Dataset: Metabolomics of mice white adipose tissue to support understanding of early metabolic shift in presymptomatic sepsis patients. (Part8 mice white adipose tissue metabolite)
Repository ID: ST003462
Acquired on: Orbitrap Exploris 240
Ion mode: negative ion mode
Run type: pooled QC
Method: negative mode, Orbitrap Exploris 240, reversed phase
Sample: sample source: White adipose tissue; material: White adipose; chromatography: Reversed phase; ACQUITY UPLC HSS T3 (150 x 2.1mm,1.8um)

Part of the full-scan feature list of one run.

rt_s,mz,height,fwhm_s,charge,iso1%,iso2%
241,302.989,4.9e4,7,-,-,-
241,87.925,4.8e4,26,-,-,-
241,326.206,4.5e4,4,-,-,-
241,398.006,4.5e4,5,-,-,-
241,300.992,4.4e4,7,-,-,-
241,484.189,4.3e4,5,-,-,-
241,638.310,4.2e4,3,-,-,-
241,327.084,4.2e4,5,-,-,-
241,443.220,4.1e4,4,-,-,-
241,443.004,4.0e4,5,-,-,-
241,230.047,4.0e4,5,-,-,-
241,344.039,3.9e4,5,-,-,-
241,474.370,3.6e4,3,-,-,-
241,377.223,3.2e4,3,-,-,-
242,378.212,1.3e5,3,-,-,-
242,493.211,1.1e5,4,-,-,-
242,335.229,7.6e4,4,-,-,-
242,424.217,6.6e4,3,-,-,-
242,103.920,6.4e4,38,-,-,-
242,267.012,6.3e4,7,-,-,-
242,330.072,5.4e4,6,-,-,-
242,447.206,4.8e4,3,-,-,-
242,303.071,4.0e4,6,-,-,-
242,175.942,3.9e4,7,-,-,-
242,560.939,3.3e4,6,-,-,-
243,126.881,1.7e5,8,-,-,-
243,164.836,7.9e4,8,-,-,-
243,274.038,6.7e4,6,-,-,-
243,153.900,5.9e4,8,-,-,-
243,183.848,5.4e4,9,-,-,-
243,166.051,5.3e4,8,-,-,-
243,352.053,4.8e4,6,-,-,-
243,92.920,4.5e4,8,-,-,-
243,283.060,4.4e4,4,-,-,-
243,143.952,4.2e4,8,-,-,-
243,189.858,4.0e4,9,-,-,-
243,185.845,3.3e4,10,-,-,-
244,168.836,3.7e4,13,-,-,-
245,170.833,5.7e4,14,-,-,-
245,172.830,3.2e4,13,-,-,-
246,143.884,6.3e4,13,-,-,-
246,242.887,7.6e4,12,-,-,-
246,309.856,4.7e4,14,-,-,-
247,352.853,7.6e4,13,-,-,-
247,220.909,6.7e4,20,-,-,-
247,512.794,4.0e4,85,-,-,-
247,455.787,3.6e4,12,-,-,-
248,465.787,1.3e5,14,-,-,-
248,656.715,1.2e5,10,1,26,12
248,169.907,6.0e4,14,-,-,-
248,161.926,3.8e4,25,-,-,-
248,654.720,3.3e4,11,-,-,-
249,219.863,2.0e5,13,-,-,-
249,123.902,2.0e5,28,-,-,-
249,233.931,1.9e5,28,-,-,-
249,179.936,1.7e5,128,-,-,-
249,161.850,1.7e5,12,-,-,-
249,223.902,1.5e5,20,-,-,-
249,187.874,1.5e5,13,-,-,-
249,153.913,1.5e5,13,-,-,-
249,133.907,1.4e5,15,-,-,-
249,209.834,1.4e5,12,-,-,-
249,129.867,1.3e5,14,-,-,-
249,238.875,1.2e5,20,-,-,-
249,248.904,1.1e5,20,-,-,-
249,293.885,1.1e5,20,-,-,-
249,213.873,1.1e5,12,-,-,-
249,189.871,9.8e4,14,-,-,-
249,252.916,9.0e4,19,-,-,-
249,275.919,8.7e4,19,-,-,-
249,173.926,8.7e4,7,-,-,-
249,91.912,8.5e4,16,-,-,-
249,265.890,8.4e4,7,-,-,-
249,85.947,6.8e4,8,-,-,-
249,141.912,5.6e4,141,-,-,-
249,155.910,5.1e4,20,-,-,-
249,210.879,4.9e4,8,-,-,-
249,136.902,4.5e4,16,-,-,-
249,145.881,4.5e4,8,-,-,-
249,117.936,4.2e4,67,-,-,-
249,157.863,4.1e4,8,-,-,-
249,295.882,4.0e4,18,-,-,-
249,119.907,3.6e4,7,-,-,-
249,267.887,3.4e4,6,-,-,-
249,106.944,3.3e4,25,-,-,-
249,181.907,3.3e4,12,-,-,-
249,101.941,1.7e5,133,-,-,-
249,123.878,8.5e4,21,-,-,-
249,148.879,8.1e4,21,-,-,-
249,122.894,5.5e4,109,-,-,-
249,240.872,5.3e4,13,-,-,-
249,150.876,3.6e4,12,-,-,-
249,203.889,3.6e4,20,-,-,-
250,213.918,6.2e4,6,-,-,-
250,254.952,5.7e4,4,-,-,-
250,161.894,4.9e4,21,-,-,-
250,190.888,4.5e4,23,-,-,-
250,346.865,3.3e4,81,-,-,-
251,276.018,1.9e5,5,-,-,-
251,342.997,1.7e5,4,-,-,-
251,264.981,1.7e5,4,-,-,-
251,360.099,1.7e5,3,-,-,-
251,231.020,1.1e5,4,-,-,-
251,162.893,1.1e5,23,-,-,-
251,433.948,9.6e4,4,1,26,-
251,596.882,9.5e4,5,1,32,-
251,389.003,9.2e4,4,-,-,-
251,321.015,8.5e4,4,-,-,-
251,160.893,7.6e4,23,-,-,-
251,406.104,7.1e4,3,-,-,-
251,392.945,6.0e4,5,-,-,-
251,138.907,6.0e4,8,-,-,-
251,284.025,5.9e4,3,-,-,-
251,474.092,5.8e4,3,-,-,-
251,332.968,5.6e4,4,-,-,-
251,266.978,4.7e4,4,-,-,-
251,265.989,4.7e4,3,-,-,-
251,220.991,4.5e4,3,-,-,-
251,273.015,4.4e4,4,-,-,-
251,163.929,4.3e4,6,-,-,-
251,158.893,4.1e4,24,-,-,-
251,421.948,4.0e4,6,-,-,-
251,287.987,3.9e4,4,-,-,-
251,256.948,3.5e4,3,-,-,-
251,428.086,3.5e4,3,-,-,-
251,320.864,3.5e4,29,-,-,-
251,188.888,3.2e4,13,-,-,-
251,292.000,3.1e4,3,-,-,-
251,741.804,3.1e4,4,-,-,-
252,348.859,2.0e5,205,-,-,-
252,159.894,8.0e4,18,-,-,-
252,158.908,7.8e4,18,-,-,-
252,98.907,5.0e4,6,-,-,-
252,210.885,4.9e4,6,-,-,-
252,305.870,3.4e4,20,-,-,-
252,511.793,1.5e5,143,-,-,-
252,156.895,5.9e4,28,-,-,-
252,164.895,5.5e4,9,-,-,-
253,498.785,5.6e4,13,-,-,-
253,212.882,3.4e4,5,-,-,-
254,307.856,1.8e5,28,-,-,-
254,303.913,1.0e5,20,-,-,-
254,466.792,4.1e4,14,-,-,-
254,187.889,3.2e4,20,-,-,-
254,217.119,5.5e4,4,-,-,-
256,232.930,1.3e5,6,-,-,-
256,234.927,8.9e4,5,-,-,-
256,234.956,6.8e4,3,-,-,-
256,255.936,4.0e4,5,-,-,-
256,397.889,3.3e4,3,-,-,-
256,257.914,8.7e4,33,-,-,-
256,380.886,6.3e4,4,-,-,-
256,279.954,5.0e4,4,-,-,-
256,274.973,3.3e4,4,-,-,-
256,426.892,3.2e4,3,-,-,-
256,130.051,3.2e4,4,-,-,-
256,325.959,3.2e4,3,-,-,-
258,117.019,1.1e5,3,-,-,-
258,241.884,3.2e4,3,-,-,-
260,263.866,4.0e4,65,-,-,-
261,328.828,4.2e4,16,-,-,-
261,157.872,1.4e5,16,-,-,-
261,253.965,4.3e4,9,-,-,-
261,285.853,3.8e4,7,-,-,-
262,93.046,9.5e4,4,-,-,-
262,165.844,5.6e4,6,-,-,-
263,136.863,1.4e5,14,-,-,-
263,360.977,6.0e4,2,-,-,-
263,217.119,1.5e5,4,-,-,-
263,272.089,5.0e4,3,-,-,-
263,210.885,4.6e4,13,-,-,-
263,98.907,4.2e4,13,-,-,-
264,180.067,1.8e5,3,-,-,-
264,325.997,1.6e5,3,-,-,-
264,360.965,6.9e4,4,-,-,-
264,314.960,5.7e4,3,-,-,-
264,370.994,4.9e4,2,-,-,-
264,315.968,4.3e4,3,-,-,-
264,425.922,4.3e4,4,-,-,-
265,173.926,1.1e5,3,-,-,-
265,350.937,8.9e4,4,-,-,-
265,85.947,7.0e4,3,-,-,-
265,340.908,6.0e4,4,-,-,-
265,342.905,5.7e4,3,-,-,-
265,119.907,5.3e4,4,-,-,-
265,352.934,5.0e4,4,-,-,-
265,172.830,3.3e4,12,-,-,-
266,572.081,7.7e4,4,-,-,-
266,286.189,6.9e4,2,-,-,-
266,297.827,3.9e4,28,-,-,-
268,163.847,1.7e5,5,-,-,-
268,219.081,9.7e4,3,-,-,-
268,211.918,9.7e4,6,-,-,-
268,283.856,5.9e4,6,-,-,-
268,195.811,5.9e4,6,-,-,-
268,242.888,5.4e4,5,-,-,-
268,228.846,5.1e4,6,-,-,-
268,267.146,4.4e4,3,-,-,-
270,445.981,3.1e4,3,-,-,-
271,343.995,1.1e5,6,-,-,-
271,664.057,1.0e5,3,-,-,-
271,203.973,8.4e4,3,-,-,-
271,633.128,7.4e4,3,-,-,-
271,191.020,7.1e4,8,-,-,-
271,219.009,6.9e4,3,-,-,-
271,764.990,6.0e4,2,-,-,-
271,185.947,4.2e4,4,-,-,-
271,315.950,3.2e4,3,-,-,-
271,229.902,1.8e5,3,-,-,-
271,193.944,7.4e4,3,-,-,-
271,231.899,3.6e4,3,-,-,-
271,260.940,3.2e4,3,-,-,-
271,250.911,3.1e4,3,-,-,-
273,245.114,1.1e5,5,-,-,-
273,248.925,2.0e5,4,1,5,77
273,265.019,1.9e5,3,-,-,-
273,313.959,1.6e5,3,-,-,-
273,286.928,1.1e5,3,-,-,-
273,276.899,8.2e4,3,-,-,-
273,303.930,7.9e4,4,-,-,-
273,108.020,7.3e4,3,-,-,-
273,278.896,5.4e4,3,-,-,-
273,250.951,5.3e4,4,-,-,-
273,442.887,4.5e4,3,-,-,-
273,152.023,4.4e4,2,-,-,-
273,337.960,3.8e4,3,-,-,-
274,223.902,1.0e5,5,-,-,-
274,153.913,9.2e4,5,-,-,-
274,133.907,9.0e4,5,-,-,-
274,275.918,5.0e4,5,-,-,-
274,226.901,4.6e4,5,-,-,-
274,279.954,3.5e4,2,-,-,-
274,122.894,3.2e4,5,-,-,-
275,220.909,4.5e4,5,-,-,-
275,165.844,4.3e4,4,-,-,-
276,405.901,2.1e5,2,-,-,-
276,342.987,1.6e5,3,-,-,-
276,359.031,1.5e5,3,-,-,-
276,371.921,1.2e5,3,-,-,-
276,390.933,1.2e5,2,1,9,-
276,231.135,7.7e4,3,-,-,-
276,445.943,7.2e4,3,-,-,-
276,385.990,7.1e4,2,-,-,-
276,400.962,6.3e4,2,-,-,-
276,113.989,6.2e4,3,-,-,-
276,375.961,6.0e4,3,-,-,-
276,332.958,5.2e4,2,-,-,-
276,427.938,4.9e4,2,-,-,-
276,383.991,4.9e4,3,-,-,-
276,455.972,4.9e4,3,-,-,-
276,437.967,3.6e4,3,-,-,-
277,136.863,1.5e5,28,-,-,-
277,488.918,8.1e4,3,-,-,-
277,219.081,6.3e4,3,-,-,-
277,111.020,4.5e4,3,-,-,-
277,404.975,3.4e4,3,-,-,-
278,103.040,1.6e5,4,-,-,-
279,245.114,1.6e5,3,-,-,-
280,258.146,1.6e5,2,-,-,-
280,336.060,7.7e4,2,-,-,-
281,275.918,5.4e4,25,-,-,-
282,203.906,4.5e4,11,-,-,-
282,335.862,4.4e4,26,-,-,-
282,321.872,3.2e4,12,-,-,-
282,419.990,1.6e5,3,-,-,-
282,464.988,1.2e5,3,-,-,-
282,188.002,1.0e5,2,-,-,-
282,565.921,9.3e4,3,-,-,-
282,138.907,8.1e4,28,-,-,-
282,247.963,7.3e4,3,-,-,-
282,444.930,6.1e4,3,-,-,-
282,163.929,5.7e4,12,-,-,-
282,285.909,4.7e4,17,-,-,-
282,195.874,3.3e4,11,-,-,-
284,161.046,7.5e4,4,-,-,-
284,159.869,5.0e4,27,-,-,-
284,178.880,3.8e4,17,-,-,-
285,172.868,1.6e5,27,-,-,-
285,326.830,1.5e5,12,-,-,-
285,153.900,8.9e4,12,-,-,-
285,197.890,8.4e4,12,-,-,-
285,193.877,7.8e4,12,-,-,-
285,248.887,7.4e4,25,-,-,-
285,328.828,6.5e4,25,-,-,-
285,292.167,4.5e4,3,-,-,-
285,298.835,4.0e4,11,-,-,-
285,318.798,3.7e4,10,-,-,-
285,199.887,3.4e4,14,-,-,-
286,346.056,7.1e4,3,-,-,-
286,122.894,3.6e4,15,-,-,-
287,298.070,8.6e4,3,-,-,-
287,210.885,5.3e4,16,-,-,-
288,420.974,1.0e5,3,-,-,-
289,461.910,9.2e4,3,-,-,-
290,255.822,9.4e4,20,-,-,-
290,257.819,8.6e4,15,-,-,-
291,235.944,7.5e4,5,-,-,-
291,277.087,5.4e4,4,-,-,-
291,253.955,4.5e4,4,-,-,-
292,100.934,2.0e5,9,-,-,-
292,161.850,1.9e5,14,-,-,-
292,209.834,1.7e5,14,-,-,-
292,238.875,1.2e5,14,-,-,-
292,293.885,1.1e5,14,-,-,-
292,133.907,1.0e5,14,-,-,-
292,123.878,8.3e4,14,-,-,-
292,283.856,7.5e4,14,-,-,-
292,91.912,7.4e4,25,-,-,-
292,165.844,6.2e4,14,-,-,-
292,230.843,5.2e4,14,-,-,-
292,289.934,3.9e4,16,-,-,-
292,155.909,3.7e4,25,-,-,-
293,211.918,2.0e5,24,-,-,-
293,197.808,9.6e4,14,-,-,-
293,213.873,8.5e4,14,-,-,-
293,201.889,8.1e4,14,-,-,-
293,195.811,7.7e4,14,-,-,-
293,189.870,7.5e4,14,-,-,-
293,228.846,7.4e4,14,-,-,-
293,285.853,4.6e4,13,-,-,-
293,171.879,4.5e4,13,-,-,-
294,148.879,9.8e4,14,-,-,-
294,169.907,4.0e4,25,-,-,-
294,145.881,3.9e4,14,-,-,-
294,150.876,3.7e4,13,-,-,-
294,210.879,3.7e4,13,-,-,-
294,185.875,3.1e4,13,-,-,-
295,267.848,4.3e4,32,-,-,-
296,259.130,1.2e5,3,-,-,-
296,361.961,1.1e5,3,-,-,-
296,371.990,9.0e4,2,-,-,-
296,240.872,4.8e4,14,-,-,-
297,219.863,1.7e5,14,-,-,-
297,123.902,1.6e5,25,-,-,-
297,187.873,1.5e5,14,-,-,-
297,129.867,1.3e5,14,-,-,-
297,144.923,1.1e5,17,-,-,-
297,143.935,1.0e5,32,-,-,-
297,119.908,7.7e4,3,-,-,-
297,85.947,6.6e4,7,-,-,-
297,242.887,5.7e4,14,-,-,-
297,143.884,5.5e4,14,-,-,-
297,203.886,5.4e4,13,-,-,-
297,199.805,4.8e4,14,-,-,-
297,158.908,4.5e4,14,-,-,-
297,101.934,4.5e4,4,-,-,-
297,279.906,4.4e4,14,-,-,-
297,234.924,4.1e4,13,-,-,-
297,157.899,4.0e4,13,-,-,-
297,295.882,3.3e4,14,-,-,-
297,115.921,3.1e4,11,-,-,-
297,122.894,4.5e4,11,-,-,-
298,182.897,1.0e5,26,-,-,-
298,98.907,4.6e4,27,-,-,-
299,656.715,8.2e4,12,1,32,-
299,484.789,5.7e4,29,-,-,-
299,316.801,4.8e4,13,-,-,-
299,212.882,4.2e4,27,-,-,-
299,556.720,3.3e4,33,-,-,-
299,476.094,1.3e5,2,-,-,-
299,134.988,9.6e4,181,-,-,-
299,494.790,8.6e4,27,1,29,-
299,252.916,7.6e4,23,-,-,-
299,334.864,5.2e4,41,-,-,-
300,213.915,6.8e4,12,-,-,-
300,334.081,6.7e4,2,-,-,-
300,237.088,5.2e4,3,-,-,-
301,167.928,1.3e5,18,-,-,-
301,286.189,1.2e5,3,-,-,-
301,337.861,4.5e4,9,-,-,-
301,429.126,4.0e4,3,-,-,-
303,305.047,1.5e5,2,-,-,-
303,427.915,1.4e5,3,-,-,-
303,429.912,1.4e5,3,-,-,-
303,256.955,1.3e5,55,-,-,-
303,339.838,9.7e4,8,-,-,-
303,383.042,8.3e4,3,-,-,-
303,135.032,8.1e4,2,-,-,-
303,395.932,6.9e4,3,-,-,-
303,511.920,6.4e4,3,-,-,-
303,434.986,4.9e4,3,-,-,-
303,431.909,4.5e4,3,-,-,-
303,397.031,4.2e4,3,-,-,-
303,389.943,4.2e4,3,-,-,-
303,461.979,3.5e4,3,-,-,-
303,624.043,3.2e4,3,-,-,-
303,335.061,1.3e5,3,-,-,-
303,512.929,1.0e5,3,-,-,-
303,414.945,9.3e4,3,-,-,-
303,366.998,7.8e4,3,-,-,-
303,466.923,6.6e4,3,-,-,-
303,320.173,4.8e4,3,-,-,-
303,469.955,3.8e4,3,-,-,-
303,658.859,3.5e4,3,-,-,-
303,410.000,3.3e4,3,-,-,-
303,205.035,3.2e4,4,-,-,-
303,424.973,3.2e4,3,-,-,-
306,257.819,8.5e4,17,-,-,-
306,267.099,5.8e4,3,-,-,-
307,282.085,1.7e5,3,-,-,-
